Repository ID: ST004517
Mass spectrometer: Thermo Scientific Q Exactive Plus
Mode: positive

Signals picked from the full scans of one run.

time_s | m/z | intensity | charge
673 | 560.988 | 8.5e5 | 3
673 | 655.813 | 8.4e5 | -
673 | 555.647 | 7.6e5 | -
673 | 549.350 | 7.2e5 | -
673 | 488.947 | 6.8e5 | 3
673 | 656.014 | 6.5e5 | -
673 | 502.287 | 6.1e5 | 3
673 | 218.154 | 5.3e5 | -
673 | 594.614 | 4.9e5 | -
673 | 594.363 | 4.7e5 | -
674 | 469.352 | 1.9e6 | -
674 | 556.855 | 1.2e6 | -
674 | 557.022 | 9.5e5 | -
674 | 425.311 | 9.2e5 | -
674 | 664.618 | 6.6e5 | -
674 | 641.199 | 6.2e5 | -
674 | 640.999 | 5.6e5 | -
674 | 664.819 | 5.5e5 | -
675 | 442.337 | 2.8e6 | 1
675 | 587.014 | 2.7e6 | 3
675 | 528.313 | 1.8e6 | 3
675 | 564.192 | 1.5e6 | -
675 | 581.339 | 1.0e6 | 3
675 | 635.146 | 9.7e5 | -
675 | 533.292 | 8.4e5 | 2
675 | 575.663 | 8.3e5 | 3
675 | 569.988 | 7.5e5 | 3
675 | 634.895 | 7.4e5 | 2
675 | 564.025 | 7.2e5 | 3
675 | 516.962 | 6.8e5 | 3
675 | 626.384 | 5.4e5 | -
675 | 551.847 | 5.3e5 | -
675 | 605.621 | 5.3e5 | -
675 | 522.638 | 5.2e5 | 3
676 | 571.530 | 1.7e6 | -
676 | 571.697 | 1.3e6 | -
676 | 578.867 | 1.2e6 | 3
676 | 646.152 | 8.2e5 | -
676 | 646.403 | 8.2e5 | -
676 | 503.622 | 8.2e5 | 3
676 | 578.700 | 8.1e5 | 3
676 | 520.528 | 6.7e5 | -
676 | 616.627 | 6.4e5 | -
676 | 645.901 | 6.1e5 | -
676 | 658.609 | 4.9e5 | -
676 | 559.353 | 4.8e5 | -
676 | 559.185 | 4.7e5 | -
676 | 601.690 | 2.6e6 | 3
676 | 542.988 | 1.7e6 | 3
676 | 586.205 | 1.1e6 | 3
676 | 586.373 | 9.6e5 | -
676 | 596.014 | 8.4e5 | 3
676 | 529.334 | 7.9e5 | -
676 | 531.638 | 7.9e5 | 3
676 | 590.339 | 7.8e5 | 3
676 | 584.998 | 6.2e5 | -
676 | 529.133 | 5.5e5 | -
676 | 656.908 | 5.2e5 | -
676 | 537.313 | 5.1e5 | -
676 | 566.689 | 5.1e5 | -
677 | 593.543 | 1.1e6 | -
677 | 555.308 | 9.6e5 | 2
677 | 518.298 | 8.2e5 | 3
677 | 593.375 | 7.5e5 | -
677 | 657.158 | 7.3e5 | -
677 | 577.335 | 7.2e5 | -
677 | 573.860 | 5.5e5 | -
678 | 616.365 | 2.2e6 | 3
678 | 557.664 | 1.7e6 | 3
678 | 601.048 | 9.6e5 | -
678 | 538.139 | 9.4e5 | -
678 | 600.880 | 9.4e5 | -
678 | 610.689 | 8.6e5 | 3
678 | 605.014 | 8.4e5 | 3
678 | 546.313 | 6.9e5 | -
678 | 599.673 | 6.6e5 | 3
678 | 551.988 | 6.3e5 | 3
678 | 537.939 | 5.8e5 | -
678 | 581.198 | 5.7e5 | -
678 | 668.165 | 5.2e5 | -
678 | 540.637 | 5.1e5 | -
679 | 373.274 | 4.2e6 | 1
679 | 391.284 | 3.3e6 | 1
679 | 631.040 | 2.5e6 | 3
679 | 355.263 | 1.7e6 | -
679 | 608.218 | 1.1e6 | -
679 | 608.386 | 1.1e6 | -
679 | 426.321 | 1.0e6 | -
679 | 532.973 | 9.4e5 | 3
679 | 619.690 | 9.1e5 | 3
679 | 625.365 | 8.9e5 | 3
679 | 546.944 | 8.5e5 | -
679 | 456.316 | 6.1e5 | -
679 | 588.535 | 5.5e5 | -
679 | 259.096 | 5.1e5 | -
679 | 649.399 | 5.0e5 | 2
679 | 645.716 | 2.1e6 | 3
679 | 555.750 | 8.4e5 | -
679 | 547.648 | 8.4e5 | 3
679 | 573.007 | 7.9e5 | -
679 | 566.664 | 7.0e5 | -
679 | 630.232 | 6.9e5 | -
679 | 402.239 | 6.3e5 | 2
679 | 555.950 | 6.2e5 | -
679 | 560.988 | 6.0e5 | -
679 | 614.014 | 5.6e5 | 3
679 | 603.211 | 5.6e5 | -
679 | 603.379 | 5.5e5 | -
680 | 587.015 | 1.6e6 | -
680 | 640.041 | 7.1e5 | 3
680 | 575.999 | 6.8e5 | -
680 | 581.339 | 6.7e5 | -
680 | 634.365 | 6.6e5 | 3
680 | 628.689 | 6.2e5 | 3
680 | 569.988 | 4.8e5 | -
681 | 660.391 | 2.1e6 | 3
681 | 562.324 | 8.9e5 | 3
681 | 573.360 | 7.4e5 | -
681 | 621.361 | 6.8e5 | -
681 | 654.716 | 6.4e5 | 3
681 | 649.040 | 6.3e5 | 3
681 | 643.700 | 6.2e5 | 1
681 | 573.159 | 5.6e5 | -
681 | 351.238 | 5.5e5 | -
681 | 573.561 | 5.2e5 | -
682 | 675.067 | 2.0e6 | 3
682 | 368.264 | 1.1e6 | 1
682 | 599.334 | 9.0e5 | 3
682 | 582.365 | 7.6e5 | -
682 | 669.391 | 7.5e5 | 3
682 | 596.015 | 6.8e5 | -
682 | 584.663 | 6.4e5 | -
682 | 663.716 | 6.3e5 | 3
682 | 590.339 | 5.7e5 | 3
682 | 636.369 | 5.2e5 | -
682 | 658.041 | 5.1e5 | 3
682 | 574.651 | 4.8e5 | -
682 | 565.648 | 4.7e5 | 3
683 | 519.258 | 3.8e6 | 1
683 | 459.237 | 3.2e6 | 1
683 | 483.237 | 2.6e6 | 1
683 | 689.742 | 1.9e6 | 3
683 | 395.290 | 1.4e6 | 1
683 | 1054.536 | 1.2e6 | -
683 | 576.999 | 1.1e6 | 3
683 | 684.066 | 9.5e5 | 3
683 | 353.211 | 8.3e5 | -
683 | 541.240 | 7.7e5 | -
683 | 599.575 | 6.9e5 | -
683 | 611.026 | 6.8e5 | -
683 | 580.656 | 6.8e5 | -
683 | 672.716 | 5.6e5 | 3
683 | 678.391 | 5.0e5 | 3
683 | 576.360 | 4.6e5 | -
683 | 704.417 | 1.5e6 | 3
683 | 591.674 | 1.0e6 | 3
683 | 650.375 | 7.8e5 | 3
684 | 543.828 | 1.2e6 | 2
684 | 606.349 | 1.0e6 | 3
684 | 719.093 | 9.7e5 | 3
684 | 665.051 | 8.5e5 | 3
684 | 626.392 | 7.2e5 | -
684 | 679.726 | 6.1e5 | 3
684 | 617.387 | 5.5e5 | -
684 | 489.047 | 5.4e5 | -
684 | 624.683 | 5.1e5 | -
685 | 469.110 | 2.2e6 | -
685 | 555.086 | 1.7e6 | -
685 | 554.835 | 1.4e6 | 2
685 | 733.768 | 9.9e5 | 3
685 | 237.076 | 9.3e5 | -
685 | 643.359 | 8.8e5 | 2
685 | 621.025 | 8.6e5 | -
685 | 499.803 | 7.8e5 | -
685 | 500.053 | 6.1e5 | -
685 | 546.572 | 5.4e5 | -
685 | 621.694 | 5.0e5 | -
685 | 542.065 | 4.7e5 | 2
685 | 537.808 | 4.7e5 | 2
685 | 385.091 | 4.6e5 | -
686 | 566.092 | 1.5e6 | 2
686 | 565.841 | 1.4e6 | 2
686 | 635.700 | 8.6e5 | 3
686 | 511.060 | 7.9e5 | -
686 | 510.809 | 7.8e5 | 2
686 | 748.443 | 7.6e5 | -
686 | 694.402 | 6.7e5 | 3
686 | 561.585 | 5.1e5 | -
687 | 577.099 | 1.9e6 | 2
687 | 576.848 | 1.8e6 | 2
687 | 611.343 | 1.2e6 | 1
687 | 522.066 | 1.2e6 | -
687 | 521.815 | 9.9e5 | 2
687 | 575.085 | 6.0e5 | 2
687 | 709.077 | 5.8e5 | 3
687 | 560.073 | 5.5e5 | -
687 | 513.553 | 4.9e5 | -
687 | 763.119 | 4.9e5 | 3
687 | 723.753 | 4.7e5 | 3
687 | 185.154 | 2.8e6 | -
